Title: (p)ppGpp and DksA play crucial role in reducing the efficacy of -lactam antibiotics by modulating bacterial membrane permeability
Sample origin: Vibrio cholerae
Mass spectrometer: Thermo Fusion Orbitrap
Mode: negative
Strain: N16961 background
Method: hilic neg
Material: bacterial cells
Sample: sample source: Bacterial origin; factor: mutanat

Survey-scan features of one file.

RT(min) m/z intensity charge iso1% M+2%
12.63 132.0566 4.4e3 - - -
12.66 171.1026 3.6e4 - - -
12.66 474.9408 4.4e3 - - -
12.69 159.9922 5.9e3 - - -
12.69 378.8647 5.1e3 - - -
12.69 492.8555 4.7e3 - - -
12.72 506.7481 5.8e3 - - -
12.75 127.0011 4.0e4 - - -
12.75 121.0405 4.5e3 - - -
12.78 162.9398 4.5e3 - - -
12.81 220.7929 5.1e3 - - -
12.84 338.7755 5.1e3 - - -
12.84 120.9276 4.7e3 - - -
12.84 360.9905 4.5e3 - - -
12.87 101.0242 4.4e4 - - -
12.87 115.0399 3.5e4 - - -
12.87 236.9714 5.5e3 - - -
12.90 157.0869 3.4e4 - - -
12.90 129.0555 3.3e4 - - -
12.90 173.1182 5.4e3 - - -
12.90 392.7971 4.4e3 - - -
12.93 183.1026 5.7e3 - - -
12.93 352.2132 4.4e3 - - -
12.96 400.7578 4.6e3 - - -
12.98 372.8313 4.4e3 - - -
13.01 312.9270 4.9e3 - - -
13.01 211.1340 4.4e3 - - -
13.04 410.8263 4.9e3 - - -
13.10 127.0763 6.3e3 - - -
13.10 494.9576 5.0e3 - - -
13.13 267.1968 4.8e3 - - -
13.16 180.8400 6.7e3 - - -
13.16 221.9706 4.4e3 - - -
13.22 223.0824 7.3e3 - - -
13.28 83.0249 3.6e4 - - -
13.28 157.0869 3.4e4 - - -
13.28 141.0304 6.7e3 - - -
13.28 108.0203 6.4e3 - - -
13.28 153.0304 6.2e3 - - -
13.28 129.0304 5.1e3 - - -
13.28 604.7827 4.6e3 - - -
13.31 143.0712 3.6e4 - - -
13.31 75.0086 3.2e4 - - -
13.31 352.9971 4.5e3 - - -
13.34 418.7242 5.5e3 - - -
13.34 257.2399 4.8e3 - - -
13.37 123.0198 4.5e3 - - -
13.40 96.9599 6.9e3 - - -
13.40 166.9936 4.5e3 - - -
13.43 297.2437 9.6e3 - - -
13.43 99.0086 9.1e3 - - -
13.43 352.8677 5.2e3 - - -
13.43 382.8866 4.8e3 - - -
13.46 211.1340 4.5e3 - - -
13.49 112.0232 5.2e3 - - -
13.52 127.0011 3.8e4 - - -
13.52 590.8139 5.0e3 - - -
13.55 269.2124 2.4e4 - - -
13.58 98.9667 5.5e4 - - -
13.61 164.0352 4.5e3 - - -
13.64 410.9100 4.5e3 - - -
13.69 468.8678 6.0e3 - - -
13.69 482.7610 4.5e3 - - -
13.72 101.0242 4.4e4 - - -
13.72 113.0242 8.9e3 - - -
13.72 152.0464 4.7e3 - - -
13.72 410.8263 4.6e3 - - -
13.72 306.8534 4.6e3 - - -
13.75 127.0399 6.9e3 - - -
13.75 574.8397 4.5e3 - - -
13.78 294.9032 4.8e4 - - -
13.78 127.0011 3.9e4 - - -
13.78 93.0092 7.7e3 - - -
13.78 103.0399 7.2e3 - - -
13.78 124.0515 5.1e3 - - -
13.81 448.8469 7.6e3 - - -
13.84 360.8227 1.1e4 - - -
13.84 187.0098 1.0e4 - - -
13.90 662.7672 5.2e3 - - -
13.93 392.7970 4.8e3 - - -
13.93 522.7793 4.6e3 - - -
13.96 115.0399 3.8e4 - - -
13.96 484.8420 5.1e3 - - -
13.96 612.7957 4.9e3 - - -
13.99 75.0086 3.3e4 - - -
14.01 99.0198 6.1e3 - - -
14.01 492.8555 5.6e3 - - -
14.01 473.2183 5.6e3 - - -
14.04 534.8482 4.6e3 - - -
14.07 129.0192 5.9e3 - - -
14.07 125.8996 5.3e3 - - -
14.07 232.9756 5.0e3 - - -
14.07 184.9943 4.8e3 - - -
14.10 212.8741 5.1e3 - - -
14.10 458.9096 4.8e3 - - -
14.13 115.0399 3.5e4 - - -
14.13 86.0245 7.2e3 - - -
14.13 506.7482 5.8e3 - - -
14.16 98.9667 5.2e4 - - -
14.16 118.9694 2.1e4 - - -
14.16 622.7497 4.5e3 - - -
14.22 130.9571 4.9e3 - - -
14.22 199.0976 4.5e3 - - -
14.25 111.0086 4.9e3 - - -
14.25 162.0770 4.9e3 - - -
14.28 101.0242 4.3e4 - - -
14.28 194.9556 5.9e3 - - -
14.31 173.0818 5.5e3 - - -
14.31 135.8946 5.1e3 - - -
14.33 129.0556 3.5e4 - - -
14.33 494.9575 6.2e3 - - -
14.33 155.0461 5.4e3 - - -
14.33 410.9100 4.6e3 - - -
14.36 128.0352 1.5e4 - - -
14.36 378.8647 6.0e3 - - -
14.36 167.0713 4.7e3 - - -
14.36 486.8900 4.7e3 - - -
14.36 352.2132 4.6e3 - - -
14.39 98.9667 4.9e4 - - -
14.39 115.0399 3.7e4 - - -
14.39 564.7900 9.2e3 - - -
14.39 506.8886 8.2e3 - - -
14.39 238.8011 5.0e3 - - -
14.42 248.8688 4.9e3 - - -
14.42 132.0566 4.4e3 - - -
14.45 386.8649 9.3e3 - - -
14.45 113.0606 5.3e3 - - -
14.45 272.8381 4.8e3 - - -
14.48 604.7826 4.9e3 - - -
14.51 98.9667 5.2e4 - - -
14.51 159.1025 9.9e3 - - -
14.51 130.0508 6.6e3 - - -
14.51 151.0511 5.6e3 - - -
14.51 550.7956 5.0e3 - - -
14.57 558.8925 5.3e3 - - -
14.57 208.9943 4.6e3 - - -
14.57 124.0514 4.5e3 - - -
14.60 101.0242 3.8e4 - - -
14.60 202.0289 9.0e3 - - -
14.60 338.7754 4.8e3 - - -
14.62 83.0249 3.1e4 - - -
14.62 394.8784 8.5e3 - - -
14.62 121.0390 6.3e3 - - -
14.62 460.7972 5.5e3 - - -
14.65 392.8803 2.8e4 - - -
14.65 270.2158 5.9e3 - - -
14.65 670.8377 5.7e3 - - -
14.68 98.9667 5.0e4 - - -
14.68 336.7782 5.3e3 - - -
14.68 265.1482 4.4e3 - - -
14.71 171.1026 3.3e4 - - -
14.71 420.7213 4.5e3 - - -
14.74 232.8374 5.0e3 - - -
14.74 346.9283 4.7e3 - - -
14.77 324.9821 4.6e3 - - -
14.80 98.9667 5.1e4 - - -
14.83 522.7795 5.0e3 - - -
14.83 476.8628 4.6e3 - - -
14.85 141.0920 5.0e3 - - -
14.85 312.8487 4.5e3 - - -
14.88 129.0556 3.5e4 - - -
14.88 131.0712 1.3e4 - - -
14.88 136.9225 6.1e3 - - -
14.88 416.8413 5.1e3 - - -
14.91 110.8992 2.9e4 - - -
14.91 396.8578 4.7e3 - - -
14.94 114.0559 5.5e3 - - -
14.94 221.0667 5.3e3 - - -
15.00 147.0297 4.6e3 - - -
15.03 98.9667 4.9e4 - - -
15.03 184.9943 4.9e3 - - -
15.06 202.0263 1.5e4 - - -
15.09 136.9225 4.8e3 - - -
15.14 236.9713 5.1e3 - - -
15.17 129.0555 3.7e4 - - -
15.17 566.7695 4.8e3 - - -
15.17 132.8677 4.4e3 - - -
15.20 143.9784 5.3e3 - - -
15.20 238.8011 4.4e3 - - -
15.23 312.9269 6.3e3 - - -
15.23 296.9189 5.0e3 - - -
15.23 220.9960 4.4e3 - - -
15.23 147.0297 4.4e3 - - -
15.26 171.0661 7.1e3 - - -
15.26 336.9712 5.8e3 - - -
15.26 376.9638 4.8e3 - - -
15.29 299.0025 1.1e4 - - -
15.32 227.9829 4.7e3 - - -
15.32 172.1059 4.6e3 - - -
15.35 88.0038 7.2e3 - - -
15.35 510.9345 6.1e3 - - -
15.35 248.8688 4.4e3 - - -
15.38 127.0011 3.5e4 - - -
15.38 180.8400 7.1e3 - - -
15.38 94.0296 4.9e3 - - -
15.41 101.0242 4.5e4 - - -
15.41 157.0869 3.4e4 1 13 -
15.41 171.1026 3.3e4 - - -
15.41 102.0195 1.2e4 - - -
15.41 112.0402 5.5e3 - - -
15.50 157.0513 5.0e3 - - -
15.50 177.0920 4.6e3 - - -
15.53 490.8574 1.2e4 - - -
15.53 110.0246 8.6e3 - - -
15.56 199.1340 1.0e4 - - -
15.56 176.9810 9.2e3 - - -
15.58 115.0399 3.8e4 - - -
15.61 191.0197 4.5e3 - - -
15.64 382.8864 4.5e3 - - -
15.67 98.9667 5.0e4 - - -
15.67 296.9013 1.4e4 - - -
15.67 420.2507 4.9e3 - - -
15.70 91.0035 1.2e4 - - -
15.70 458.9096 4.7e3 - - -
15.70 670.8378 4.5e3 - - -
15.70 532.8421 4.5e3 - - -
15.73 134.0471 4.2e4 - - -
15.78 98.9667 5.1e4 - - -
15.81 143.0712 3.8e4 - - -
15.81 227.9828 5.2e3 - - -
15.84 136.9414 5.1e3 - - -
15.87 306.8535 5.7e3 - - -
15.87 352.8677 4.5e3 - - -
15.90 157.9941 5.6e4 - - -
15.90 83.0249 3.3e4 - - -
15.90 99.0450 4.9e3 - - -
15.90 254.8907 4.8e3 - - -
15.93 116.9723 5.2e4 - - -
15.93 144.0664 6.5e3 - - -
15.96 492.8555 4.5e3 - - -
15.99 406.9495 5.2e3 - - -
16.01 101.0242 4.9e4 - - -
16.01 98.0246 2.8e4 - - -
16.01 478.9833 4.4e3 - - -
16.04 75.0086 4.5e4 - - -
16.04 133.9496 4.9e3 - - -
16.04 155.0461 4.8e3 - - -
16.07 124.0402 1.5e4 - - -
16.07 100.0038 7.8e3 - - -
16.07 622.7497 5.1e3 - - -
16.10 129.0555 3.6e4 - - -
16.10 155.0712 6.0e3 - - -
16.13 116.9723 5.0e4 - - -
16.13 87.0086 1.4e4 - - -
16.13 330.8981 5.2e3 - - -
16.13 352.2132 5.1e3 - - -
16.16 111.0450 4.5e3 - - -
16.19 416.8412 5.3e3 - - -
16.22 157.0133 3.1e4 - - -
16.22 203.0230 1.5e4 - - -
16.22 157.0502 1.2e4 - - -
16.22 141.0555 6.3e3 - - -
16.24 372.8312 4.7e3 - - -
16.24 183.1026 4.7e3 - - -
16.24 320.7469 4.4e3 - - -
16.27 98.9667 4.9e4 - - -
16.27 101.0242 4.3e4 - - -
16.27 129.0555 3.4e4 - - -
16.27 145.0869 1.2e4 - - -
16.27 312.9327 7.4e3 - - -
16.27 686.8116 4.5e3 - - -
16.33 174.9924 3.9e4 - - -
16.33 187.0975 7.6e3 - - -
16.33 158.0902 4.5e3 - - -
16.36 116.0351 1.6e4 - - -
16.36 470.9133 4.4e3 - - -
16.39 114.0195 1.4e4 - - -
16.39 492.8368 7.7e3 - - -
16.39 254.8907 5.5e3 - - -
16.39 140.0351 5.2e3 - - -
16.39 518.6984 4.4e3 - - -
16.42 506.7480 6.8e3 - - -
16.42 624.7463 4.8e3 - - -
16.45 84.0089 1.2e4 - - -
16.45 408.7711 4.9e3 - - -
16.48 115.0399 3.9e4 - - -
16.48 530.8499 4.9e3 - - -
16.48 376.9638 4.4e3 - - -
16.51 83.0249 2.9e4 - - -
16.53 72.0089 4.8e3 - - -
16.56 143.0712 3.6e4 - - -
16.56 172.1059 4.8e3 - - -
16.56 232.9756 4.6e3 - - -
16.59 157.0869 3.3e4 - - -
16.59 290.9358 5.9e3 - - -
16.59 132.0201 4.4e3 - - -
16.62 129.0555 3.6e4 - - -
16.62 132.9818 1.1e4 - - -
16.62 396.9798 6.5e3 - - -
16.62 123.0086 5.3e3 - - -
16.62 338.7755 4.9e3 - - -
16.65 145.0504 6.9e3 - - -
16.65 158.0821 5.9e3 - - -
16.65 280.9274 5.1e3 - - -
16.68 526.7690 7.0e3 - - -
16.71 127.0011 3.7e4 - - -
16.74 101.0242 4.4e4 - - -
16.74 250.9817 4.7e3 - - -
16.77 141.0920 5.3e3 - - -
16.79 372.8128 4.5e3 - - -
16.82 98.9667 5.1e4 - - -
16.82 267.1968 5.2e3 - - -
16.85 150.9479 4.7e3 - - -
16.88 220.1469 2.3e4 - - -
16.88 213.1860 5.5e3 - - -
16.88 346.9283 4.8e3 - - -
16.88 378.9045 4.6e3 - - -
16.91 199.0976 4.7e3 - - -
16.97 428.8569 4.9e3 - - -
17.00 98.9667 4.9e4 - - -
17.00 85.0041 6.2e3 - - -
17.02 157.9941 5.6e4 - - -
17.05 143.0712 3.2e4 - - -
17.05 314.9803 1.1e4 - - -
17.05 128.9594 6.1e3 - - -
17.05 144.0453 4.8e3 - - -
17.05 324.9822 4.6e3 - - -
17.08 129.0555 3.7e4 - - -
17.11 163.0399 6.4e3 - - -
17.11 134.9444 6.2e3 - - -
17.11 317.2196 5.8e3 - - -
17.17 159.0661 4.6e3 - - -
17.20 257.1985 4.8e3 - - -
17.23 143.0712 3.5e4 - - -
17.23 215.0328 6.9e3 - - -
17.23 168.1029 4.4e3 - - -
17.26 202.9874 1.6e4 - - -
17.26 215.0099 7.7e3 - - -
17.26 295.1722 7.1e3 - - -
17.26 382.8865 4.4e3 - - -
17.29 116.9723 5.4e4 - - -
17.29 129.0556 3.5e4 - - -
17.29 220.9960 4.4e3 - - -
17.32 98.9667 5.6e4 - - -
17.32 72.9929 1.2e4 - - -
17.34 172.1059 4.9e3 - - -
17.34 352.9193 4.7e3 - - -
17.37 101.0242 4.2e4 - - -
17.37 420.2507 4.7e3 - - -
17.40 410.9100 4.7e3 - - -
17.43 426.8777 4.8e3 - - -
17.46 103.0035 5.6e3 - - -
17.46 312.9269 4.9e3 - - -
17.46 212.8741 4.5e3 - - -
17.48 101.0242 4.6e4 - - -
17.48 85.0293 5.2e3 - - -
17.48 221.0667 5.1e3 - - -
17.48 238.8011 4.8e3 - - -
17.48 588.7515 4.5e3 - - -
17.51 134.0471 3.9e4 - - -
17.51 151.0610 1.0e4 - - -
17.54 624.7464 4.5e3 - - -
17.60 148.0614 8.7e3 - - -
17.60 96.0089 7.0e3 - - -
17.69 98.0246 3.2e4 - - -
17.69 148.9730 4.5e3 - - -
17.72 428.8569 5.2e3 - - -
17.74 116.9723 5.5e4 - - -
17.74 640.7202 4.6e3 - - -
17.77 75.0086 5.0e4 - - -
17.77 115.0399 3.9e4 - - -
17.77 127.0011 3.5e4 - - -
17.77 473.2185 5.0e3 - - -
17.77 90.9356 4.9e3 - - -
17.77 290.9358 4.9e3 - - -
17.80 221.1503 4.8e3 - - -
17.80 143.9913 4.6e3 - - -
17.86 192.9586 1.6e4 - - -
17.86 296.9189 4.8e3 - - -
17.86 492.8556 4.6e3 - - -
17.89 94.0296 5.4e3 - - -
17.89 232.8374 5.0e3 - - -
17.89 240.7983 4.5e3 - - -
17.89 157.0506 4.4e3 - - -
17.92 116.9723 4.9e4 - - -
17.92 328.9007 9.4e3 - - -
17.95 98.9667 4.8e4 - - -
17.95 101.0242 4.2e4 - - -
17.95 123.0086 5.4e3 - - -
18.01 143.0712 3.7e4 - - -
18.01 180.8399 5.2e3 - - -
18.07 412.9574 7.8e3 - - -
18.07 388.9129 7.0e3 - - -
18.09 116.9723 5.4e4 - - -
18.12 173.0818 6.2e3 - - -
18.12 330.8798 4.5e3 - - -
18.15 129.0556 3.5e4 - - -
18.15 338.8935 6.1e3 - - -
18.18 286.8901 2.1e4 - - -
18.24 282.2521 5.3e3 - - -
18.24 534.8479 4.6e3 - - -
18.27 127.0011 3.2e4 - - -
18.27 83.0249 2.5e4 - - -
18.27 232.8374 5.4e3 - - -
18.30 101.0242 4.3e4 - - -
18.30 494.9577 5.6e3 - - -
18.33 116.9723 5.0e4 - - -
18.36 98.0246 3.0e4 - - -
18.36 220.1469 2.3e4 - - -
18.41 176.9359 6.1e3 - - -
